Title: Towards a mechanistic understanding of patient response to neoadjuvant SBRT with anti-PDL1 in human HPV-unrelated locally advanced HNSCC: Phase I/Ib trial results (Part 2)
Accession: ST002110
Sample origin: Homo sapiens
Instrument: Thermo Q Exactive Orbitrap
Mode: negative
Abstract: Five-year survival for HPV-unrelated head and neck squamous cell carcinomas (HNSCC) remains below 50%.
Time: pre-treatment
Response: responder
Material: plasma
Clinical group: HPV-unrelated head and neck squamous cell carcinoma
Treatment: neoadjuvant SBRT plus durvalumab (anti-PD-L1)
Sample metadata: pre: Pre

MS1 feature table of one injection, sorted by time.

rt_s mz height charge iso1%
63 112.003 1.4e4 - -
63 83.000 1.3e4 - -
63 161.986 1.1e4 - -
63 152.938 9.9e3 - -
63 176.046 7.0e3 - -
63 172.141 5.5e3 - -
63 147.055 5.2e3 - -
64 196.842 9.4e4 - -
64 108.019 8.6e4 - -
64 138.030 3.2e4 - -
64 155.045 2.5e4 - -
64 95.979 1.2e4 - -
64 156.040 1.1e4 - -
64 168.077 6.4e3 - -
64 159.040 6.9e3 - -
64 142.061 6.7e3 - -
64 132.945 5.9e3 - -
64 192.077 5.9e3 - -
65 167.045 6.6e3 - -
65 177.041 5.9e3 - -
65 180.077 5.2e3 - -
65 122.035 1.3e5 - -
65 110.023 2.8e4 - -
65 145.051 2.0e4 - -
65 79.029 1.9e4 - -
65 84.019 1.7e4 - -
65 131.035 1.5e4 - -
65 98.954 1.3e4 - -
65 170.056 1.2e4 - -
65 149.034 1.1e4 - -
65 126.038 7.7e3 - -
65 205.072 7.2e3 - -
65 225.061 6.9e3 - -
65 134.071 6.4e3 - -
65 167.056 6.2e3 - -
65 125.023 5.9e3 - -
65 146.071 5.9e3 - -
65 83.012 5.6e3 - -
65 138.909 5.6e3 - -
65 171.077 4.7e3 - -
66 85.998 1.2e4 - -
66 146.996 5.4e3 - -
67 152.045 3.7e4 - -
67 135.019 1.8e4 - -
67 76.969 1.6e4 - -
67 102.987 8.3e3 - -
67 266.834 7.5e3 - -
67 144.040 6.8e3 - -
67 154.050 5.0e3 - -
67 196.894 4.8e3 - -
67 107.024 1.2e5 - -
67 125.034 9.4e4 - -
67 84.008 9.2e4 - -
67 96.008 5.9e4 - -
67 140.045 5.3e4 - -
67 155.001 3.8e4 - -
67 130.982 2.8e4 - -
67 126.030 2.7e4 - -
67 270.812 2.6e4 - -
67 165.041 1.8e4 - -
67 192.927 1.2e4 - -
67 200.836 1.1e4 - -
67 123.038 7.6e3 - -
67 115.002 7.2e3 - -
67 118.028 4.7e3 - -
68 118.931 7.3e3 - -
68 185.056 4.9e3 - -
68 168.040 1.0e4 - -
68 144.019 7.1e3 - -
68 145.014 6.5e3 - -
69 176.949 1.0e4 - -
69 172.993 7.7e4 - -
69 131.035 1.6e4 - -
69 309.823 1.5e4 - -
69 89.013 1.3e4 - -
69 154.946 9.3e3 - -
69 230.049 7.3e3 - -
69 66.016 6.9e3 - -
69 391.021 4.9e3 - -
69 204.943 4.7e3 - -
70 193.910 5.3e4 - -
70 208.960 1.2e4 - -
70 172.141 5.0e3 - -
70 108.922 4.9e3 - -
71 144.998 2.1e4 - -
71 118.013 8.4e3 - -
71 142.040 5.7e3 - -
71 240.981 5.1e3 - -
71 222.976 6.0e3 - -
72 94.003 2.7e4 - -
72 123.030 9.3e3 - -
72 79.016 5.1e3 - -
72 117.020 4.4e3 - -
73 188.001 7.2e3 - -
73 114.989 4.8e3 - -
73 150.888 1.5e4 - -
73 325.818 7.5e3 - -
73 96.027 6.6e3 - -
73 109.998 6.1e3 - -
74 102.018 4.8e4 - -
74 99.924 2.3e4 - -
74 197.042 1.3e4 - -
74 131.045 1.1e4 - -
74 174.946 9.1e3 - -
74 204.063 8.4e3 - -
74 118.931 7.9e3 - -
74 222.030 5.3e3 - -
74 75.027 4.8e3 - -
74 171.040 4.7e3 - -
74 121.941 4.7e3 - -
74 184.072 4.0e3 - -
74 299.802 2.0e4 - -
74 131.035 1.4e4 - -
74 76.002 1.1e4 - -
74 114.029 1.1e4 - -
74 289.995 8.9e3 - -
74 167.045 6.6e3 - -
74 144.110 6.3e3 - -
74 232.921 5.3e3 - -
75 72.992 7.6e4 - -
75 139.014 9.1e3 - -
75 180.041 7.1e3 - -
75 83.012 5.4e3 - -
75 85.064 4.8e3 - -
75 176.983 4.6e3 - -
77 118.003 2.1e4 - -
77 98.011 8.8e3 - -
77 106.003 5.7e3 - -
77 121.014 5.0e3 - -
77 140.009 4.3e3 - -
77 102.008 3.9e3 - -
78 93.008 6.1e4 - -
78 115.014 2.6e4 - -
78 96.019 1.9e4 - -
78 136.014 1.5e4 - -
78 142.025 1.0e4 - -
78 106.013 8.1e3 - -
78 117.019 6.7e3 - -
78 130.013 6.7e3 - -
78 79.016 6.6e3 - -
78 100.014 5.5e3 - -
78 148.014 5.3e3 - -
78 133.014 4.2e3 - -
78 171.001 4.0e3 - -
78 209.067 3.9e3 - -
79 106.016 5.0e3 - -
80 123.019 3.2e4 - -
80 147.044 2.2e4 - -
80 194.056 9.0e3 - -
80 154.025 7.7e3 - -
80 173.117 6.9e3 - -
80 147.920 6.8e3 - -
80 176.969 6.7e3 - -
80 151.014 6.7e3 - -
80 145.024 5.5e3 - -
80 196.061 4.9e3 - -
80 152.034 4.9e3 - -
80 126.038 4.8e3 - -
80 203.092 4.8e3 - -
80 222.030 4.6e3 - -
80 344.998 1.4e4 - -
80 128.009 6.6e3 - -
80 232.975 5.6e3 - -
80 163.025 5.4e3 - -
80 142.040 5.4e3 - -
80 149.054 4.3e3 - -
81 146.071 4.8e3 - -
82 165.074 5.1e4 - -
82 232.059 2.5e4 - -
82 218.959 5.3e3 - -
82 147.055 4.8e3 - -
82 178.050 1.1e4 - -
82 153.867 5.6e3 - -
82 207.077 4.0e3 - -
83 83.995 5.6e3 - -
84 131.035 1.2e4 - -
84 172.997 7.0e3 - -
84 76.957 4.4e3 - -
85 190.050 6.7e3 - -
85 216.853 6.4e3 - -
85 182.045 5.3e3 - -
86 142.899 6.5e4 - -
86 183.926 4.7e4 - -
86 206.861 4.4e4 - -
86 192.927 1.4e4 - -
86 131.035 1.2e4 - -
86 148.918 9.8e3 - -
86 118.931 9.1e3 - -
86 115.002 7.2e3 - -
86 75.027 6.8e3 - -
86 162.055 5.3e3 - -
86 201.077 5.1e3 - -
86 102.932 5.0e3 - -
86 153.055 4.7e3 - -
86 150.001 4.2e3 - -
86 76.986 4.8e4 - -
86 88.987 3.4e4 - -
86 117.029 1.9e4 - -
86 112.026 7.2e3 - -
86 199.804 5.8e3 - -
